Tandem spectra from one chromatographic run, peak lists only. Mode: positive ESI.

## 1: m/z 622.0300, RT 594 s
m/z = 229.916; 264.932; 267.955; 269.935; 291.163; 333.913; 353.941; 372.960; 394.345; 415.986; 477.959; 516.495; 523.934; 558.031; 579.335; 618.598; 619.593; 622.033
RA = 10; 12; 12; 4; 9; 10; 8; 6; 5; 4; 5; 2; 2; 17; 10; 4; 12; 100

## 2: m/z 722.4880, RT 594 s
m/z = 161.042; 217.194; 307.109; 383.150; 439.191; 495.271; 496.268; 551.284; 551.327; 552.343; 607.405; 608.402; 663.451; 663.514; 664.346; 664.438; 665.450; 666.190; 675.685; 681.592; 685.438; 719.499
RA = 22; 24; 16; 11; 28; 52; 14; 15; 65; 11; 30; 23; 100; 17; 4; 33; 12; 5; 6; 5; 19; 9

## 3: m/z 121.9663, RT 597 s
m/z = 82.940; 103.958; 121.966
RA = 2; 5; 100

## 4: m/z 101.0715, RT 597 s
m/z = 100.112; 101.071; 101.093; 101.122
RA = 13; 100; 8; 5

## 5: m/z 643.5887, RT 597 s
m/z = 121.012; 137.006; 153.002; 171.013; 275.758; 372.286; 373.301; 374.296; 391.304; 392.317; 415.316; 572.536; 577.683; 600.990; 601.079; 601.478; 601.512; 602.496; 605.512; 626.582; 626.826; 643.590
RA = 11; 16; 20; 8; 9; 6; 7; 7; 30; 12; 8; 7; 7; 9; 7; 10; 8; 13; 7; 10; 7; 100

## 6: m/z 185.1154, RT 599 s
m/z = 97.972; 98.960; 98.979; 99.970; 115.977; 116.974; 117.978; 118.966; 126.966; 127.976; 132.968; 137.964; 140.996; 141.956; 143.960; 145.917; 161.944; 161.971; 163.967; 174.996; 179.982; 185.114
RA = 5; 5; 4; 11; 4; 9; 26; 4; 7; 6; 5; 4; 11; 4; 54; 4; 6; 12; 6; 4; 5; 100

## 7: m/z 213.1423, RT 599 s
m/z = 97.970; 107.085; 112.086; 115.963; 122.041; 127.012; 137.958; 145.039; 147.948; 156.975; 167.011; 169.018; 173.175; 175.970; 177.085; 193.128; 194.008; 194.111; 195.126; 204.878; 211.077; 213.140
RA = 31; 22; 23; 23; 26; 26; 45; 24; 21; 27; 34; 20; 19; 25; 30; 25; 22; 20; 39; 24; 18; 100

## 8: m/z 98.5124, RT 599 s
m/z = 77.998; 78.998; 81.999; 82.992; 83.995; 86.008; 87.004; 87.026; 87.883; 88.005; 88.035; 96.011
RA = 16; 20; 10; 13; 13; 12; 100; 4; 5; 62; 8; 18

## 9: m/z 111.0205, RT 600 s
m/z = 77.998; 78.999; 83.995; 87.004; 88.003; 89.001; 90.008; 91.006; 96.010; 97.009; 97.954; 98.009; 98.962; 99.013; 99.945; 100.014; 100.961; 101.014; 102.958; 109.018; 111.021
RA = 26; 6; 4; 46; 27; 10; 12; 16; 18; 13; 4; 5; 9; 55; 6; 27; 15; 5; 5; 15; 100

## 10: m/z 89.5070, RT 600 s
m/z = 77.999; 78.998; 81.937; 82.940; 83.000; 83.995; 86.006; 87.004; 88.004
RA = 24; 6; 2; 2; 3; 3; 4; 100; 15

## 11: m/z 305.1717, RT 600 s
m/z = 85.067; 141.955; 148.883; 188.044; 193.862; 202.870; 208.860; 212.872; 217.860; 221.865; 235.142; 246.886; 258.872; 276.898; 280.868; 281.875; 282.884; 283.879; 291.004; 298.872; 303.142; 305.173
RA = 11; 8; 7; 11; 7; 8; 8; 11; 8; 7; 7; 7; 8; 8; 8; 23; 9; 8; 8; 14; 7; 100

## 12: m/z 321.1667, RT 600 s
m/z = 85.085; 128.000; 154.006; 193.081; 201.965; 235.095; 238.886; 251.991; 255.890; 256.873; 256.899; 261.048; 274.901; 279.879; 292.891; 293.150; 293.898; 296.889; 297.914; 317.869; 319.154; 321.170
RA = 24; 20; 20; 23; 18; 21; 20; 20; 23; 42; 32; 23; 29; 27; 20; 20; 27; 24; 20; 21; 38; 100

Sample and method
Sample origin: Homo sapiens
Mass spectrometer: maXis
Method: C18 reverse phase, ESI positive, maXis
Extract: methanol-water (4:1)
Dentition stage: Mixed
Clinical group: severe dental caries
Material: saliva
Dataset: Children Saliva
